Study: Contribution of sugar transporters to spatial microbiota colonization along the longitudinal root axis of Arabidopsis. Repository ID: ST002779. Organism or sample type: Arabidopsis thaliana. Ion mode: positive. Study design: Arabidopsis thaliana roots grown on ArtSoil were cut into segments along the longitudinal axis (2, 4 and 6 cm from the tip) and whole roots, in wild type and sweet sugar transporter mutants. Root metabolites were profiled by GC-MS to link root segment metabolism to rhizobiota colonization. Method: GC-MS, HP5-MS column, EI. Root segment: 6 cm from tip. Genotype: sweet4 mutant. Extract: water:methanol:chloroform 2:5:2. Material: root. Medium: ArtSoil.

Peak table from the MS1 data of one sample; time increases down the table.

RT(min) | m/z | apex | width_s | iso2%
19.96 | 359.1 | 6.6e3 | 2 | -
19.96 | 99.0 | 6.5e3 | 2 | -
19.96 | 369.1 | 6.4e3 | 2 | -
19.96 | 377.2 | 6.3e3 | 2 | -
19.96 | 167.0 | 6.1e3 | 2 | -
19.96 | 256.1 | 5.9e3 | 2 | -
19.96 | 83.0 | 5.7e3 | 2 | -
19.96 | 343.1 | 5.5e3 | 2 | -
19.96 | 415.0 | 4.7e3 | 2 | -
19.96 | 290.1 | 4.5e3 | 2 | -
19.96 | 114.0 | 4.2e3 | 2 | -
19.96 | 67.0 | 4.1e3 | 2 | -
19.96 | 466.2 | 3.3e3 | 2 | -
19.96 | 378.2 | 3.2e3 | 2 | -
19.96 | 379.1 | 3.1e3 | 2 | -
19.96 | 375.1 | 3.0e3 | 2 | -
19.96 | 381.1 | 3.0e3 | 2 | 26
19.96 | 61.0 | 2.9e3 | 2 | -
19.96 | 269.1 | 2.9e3 | 2 | -
19.96 | 287.1 | 2.7e3 | 2 | -
19.96 | 315.1 | 2.6e3 | 2 | -
19.96 | 449.3 | 2.5e3 | 2 | -
19.96 | 280.1 | 2.3e3 | 2 | -
19.96 | 416.0 | 2.3e3 | 2 | -
19.96 | 482.2 | 2.2e3 | 2 | -
19.96 | 211.0 | 2.0e3 | 2 | -
19.96 | 371.1 | 2.0e3 | 2 | -
19.96 | 285.0 | 2.0e3 | 2 | -
19.96 | 330.1 | 1.9e3 | 2 | -
19.96 | 339.0 | 1.9e3 | 2 | -
19.97 | 267.0 | 7.0e3 | 2 | -
19.97 | 87.0 | 5.1e3 | 2 | -
19.97 | 401.0 | 4.9e3 | 2 | -
19.97 | 327.0 | 4.6e3 | 2 | -
19.97 | 235.1 | 3.9e3 | 2 | -
19.97 | 325.0 | 3.6e3 | 2 | -
19.97 | 393.2 | 3.4e3 | 2 | -
19.97 | 405.1 | 2.6e3 | 2 | -
19.97 | 288.1 | 2.6e3 | 2 | -
19.97 | 268.0 | 2.4e3 | 2 | -
19.97 | 311.0 | 2.3e3 | 2 | -
19.97 | 475.0 | 1.8e3 | 2 | -
19.97 | 68.1 | 1.8e3 | 3 | -
19.97 | 503.2 | 8.9e3 | 2 | -
19.97 | 399.0 | 2.4e3 | 2 | -
19.97 | 505.2 | 3.0e3 | 2 | -
19.98 | 197.0 | 1.3e4 | 2 | -
20.00 | 284.1 | 7.1e3 | 2 | -
20.00 | 285.1 | 2.4e3 | 2 | -
20.01 | 213.1 | 5.3e3 | 2 | -
20.01 | 83.1 | 3.6e3 | 2 | -
20.01 | 70.0 | 2.3e3 | 2 | -
20.01 | 82.0 | 2.1e3 | 2 | -
20.02 | 201.1 | 9.4e3 | 2 | -
20.02 | 313.2 | 6.4e3 | 2 | -
20.02 | 71.1 | 4.1e3 | 2 | -
20.02 | 95.1 | 3.6e3 | 2 | -
20.02 | 139.1 | 2.6e3 | 2 | -
20.02 | 84.0 | 2.4e3 | 3 | -
20.02 | 112.0 | 2.2e3 | 2 | -
20.02 | 297.2 | 2.0e3 | 2 | -
20.02 | 469.3 | 1.8e3 | 2 | -
20.02 | 329.2 | 5.0e3 | 2 | -
20.02 | 111.1 | 4.5e3 | 2 | -
20.02 | 98.0 | 2.8e3 | 2 | -
20.02 | 330.2 | 2.1e3 | 1 | -
20.10 | 139.0 | 3.6e3 | 2 | -
20.10 | 131.1 | 1.2e4 | 2 | -
20.10 | 213.1 | 5.4e3 | 2 | -
20.10 | 159.0 | 4.8e3 | 2 | -
20.10 | 145.1 | 4.5e3 | 2 | -
20.10 | 169.1 | 4.0e3 | 3 | -
20.10 | 231.1 | 3.7e3 | 2 | -
20.10 | 113.1 | 3.2e3 | 2 | -
20.10 | 70.1 | 3.2e3 | 2 | -
20.10 | 246.1 | 3.1e3 | 2 | -
20.10 | 139.1 | 3.1e3 | 3 | -
20.10 | 82.0 | 2.9e3 | 2 | -
20.10 | 173.0 | 2.8e3 | 2 | -
20.10 | 228.1 | 2.4e3 | 2 | -
20.11 | 129.0 | 1.0e4 | 3 | -
20.11 | 117.0 | 8.7e3 | 3 | -
20.11 | 329.2 | 7.7e3 | 2 | -
20.11 | 83.1 | 5.6e3 | 2 | -
20.11 | 71.1 | 5.5e3 | 2 | -
20.11 | 85.1 | 4.6e3 | 3 | -
20.11 | 143.0 | 4.4e3 | 3 | -
20.11 | 247.1 | 4.3e3 | 2 | -
20.11 | 157.0 | 3.5e3 | 3 | -
20.11 | 84.1 | 3.5e3 | 2 | -
20.11 | 109.1 | 3.2e3 | 2 | -
20.11 | 81.0 | 3.1e3 | 3 | -
20.11 | 172.0 | 3.0e3 | 2 | -
20.11 | 469.4 | 2.7e3 | 2 | 11
20.11 | 215.1 | 2.4e3 | 3 | -
20.11 | 123.1 | 2.1e3 | 2 | -
20.11 | 170.1 | 1.9e3 | 2 | -
20.11 | 201.1 | 1.1e4 | 2 | -
20.11 | 313.2 | 9.5e3 | 2 | 13
20.11 | 111.1 | 7.4e3 | 2 | -
20.11 | 205.1 | 4.9e3 | 3 | -
20.11 | 132.0 | 4.8e3 | 2 | -
20.11 | 95.0 | 4.6e3 | 3 | -
20.11 | 97.1 | 4.4e3 | 3 | -
20.11 | 98.0 | 4.3e3 | 2 | -
20.11 | 112.1 | 3.4e3 | 2 | -
20.11 | 229.1 | 3.0e3 | 2 | -
20.11 | 297.2 | 2.7e3 | 2 | -
20.11 | 171.0 | 2.4e3 | 2 | -
20.11 | 206.0 | 2.2e3 | 2 | -
20.11 | 170.0 | 2.2e3 | 3 | -
20.11 | 204.1 | 1.7e4 | 2 | -
20.11 | 185.1 | 6.0e3 | 2 | 18
20.11 | 156.1 | 3.7e3 | 2 | -
20.11 | 91.0 | 2.8e3 | 3 | -
20.11 | 99.1 | 2.3e3 | 3 | -
20.11 | 386.2 | 2.5e3 | 2 | 15
20.11 | 367.3 | 2.3e3 | 2 | -
20.11 | 296.2 | 2.3e3 | 1 | -
20.14 | 363.2 | 3.0e3 | 3 | 22
20.15 | 197.0 | 1.9e3 | 2 | -
20.16 | 314.1 | 2.3e3 | 2 | -
20.19 | 203.0 | 2.2e3 | 2 | -
20.33 | 221.1 | 4.3e3 | 2 | -
20.34 | 295.0 | 2.2e3 | 2 | -
20.44 | 356.1 | 2.9e3 | 2 | -
20.52 | 242.1 | 6.2e3 | 2 | -
20.52 | 361.1 | 5.9e3 | 2 | 20
20.52 | 314.1 | 3.6e3 | 2 | -
20.52 | 243.0 | 2.9e3 | 2 | -
20.54 | 348.1 | 4.2e3 | 2 | -
20.54 | 355.1 | 4.1e3 | 2 | 19
20.54 | 259.0 | 3.2e3 | 1 | 14
20.54 | 349.1 | 1.8e3 | 2 | -
20.57 | 202.0 | 2.4e3 | 5 | -
20.57 | 97.1 | 3.7e3 | 2 | -
20.57 | 139.1 | 3.2e3 | 2 | -
20.57 | 121.0 | 1.9e3 | 2 | -
20.58 | 112.1 | 1.2e4 | 2 | -
20.58 | 70.1 | 1.0e4 | 2 | -
20.58 | 71.1 | 1.0e4 | 2 | -
20.58 | 83.1 | 6.4e3 | 2 | -
20.58 | 113.1 | 6.3e3 | 2 | -
20.58 | 84.1 | 5.0e3 | 2 | -
20.58 | 98.1 | 4.7e3 | 2 | -
20.58 | 143.1 | 4.5e3 | 2 | -
20.58 | 203.0 | 3.7e3 | 2 | -
20.58 | 166.1 | 2.7e3 | 2 | -
20.58 | 158.0 | 2.5e3 | 2 | -
20.58 | 125.0 | 2.4e3 | 2 | -
20.58 | 82.0 | 2.2e3 | 2 | -
20.58 | 315.1 | 2.1e3 | 2 | -
20.58 | 297.2 | 3.2e3 | 2 | -
20.58 | 157.1 | 2.5e3 | 4 | -
20.58 | 191.0 | 1.4e4 | 2 | -
20.58 | 169.1 | 4.7e3 | 2 | -
20.58 | 331.1 | 3.2e3 | 2 | -
20.58 | 111.1 | 2.2e3 | 3 | -
20.58 | 117.0 | 6.5e3 | 2 | -
20.58 | 271.1 | 4.8e3 | 2 | -
20.58 | 243.1 | 3.6e3 | 2 | -
20.58 | 319.1 | 2.6e3 | 2 | -
20.58 | 116.0 | 2.1e3 | 2 | -
20.59 | 161.1 | 2.2e3 | 2 | -
20.66 | 189.0 | 2.9e3 | 2 | -
20.67 | 218.1 | 6.8e3 | 2 | -
20.67 | 169.0 | 4.8e3 | 2 | -
20.67 | 271.1 | 4.3e3 | 2 | 23
20.67 | 243.1 | 3.6e3 | 2 | -
20.67 | 219.1 | 3.4e3 | 2 | -
20.67 | 333.1 | 3.1e3 | 2 | -
20.67 | 245.1 | 2.9e3 | 2 | -
20.67 | 494.2 | 3.6e3 | 2 | 21
20.67 | 319.1 | 3.4e3 | 2 | 30
20.67 | 305.1 | 2.7e3 | 3 | -
20.67 | 160.0 | 2.2e3 | 2 | -
20.67 | 89.0 | 2.0e3 | 2 | -
20.67 | 451.2 | 2.6e3 | 2 | 26
20.67 | 231.1 | 2.0e3 | 2 | -
20.72 | 117.0 | 1.1e4 | 2 | -
20.72 | 361.2 | 1.0e4 | 2 | -
20.72 | 129.0 | 6.4e3 | 2 | -
20.72 | 132.0 | 6.4e3 | 2 | -
20.72 | 160.0 | 2.4e3 | 2 | -
20.72 | 201.1 | 2.2e3 | 2 | -
20.72 | 425.4 | 6.8e3 | 1 | 12
20.72 | 145.0 | 5.1e3 | 2 | -
20.72 | 440.4 | 2.2e3 | 1 | 12
20.72 | 206.1 | 1.9e3 | 4 | -
20.74 | 342.0 | 4.9e3 | 2 | -
20.74 | 325.0 | 4.0e3 | 2 | -
20.74 | 268.9 | 2.2e3 | 3 | -
20.74 | 295.1 | 1.7e4 | 2 | 22
20.74 | 503.2 | 1.6e4 | 2 | -
20.74 | 431.1 | 1.3e4 | 2 | 13
20.74 | 267.0 | 7.6e3 | 2 | -
20.74 | 415.1 | 5.8e3 | 2 | -
20.74 | 327.0 | 5.5e3 | 2 | -
20.74 | 343.0 | 4.1e3 | 2 | -
20.74 | 339.0 | 2.5e3 | 2 | -
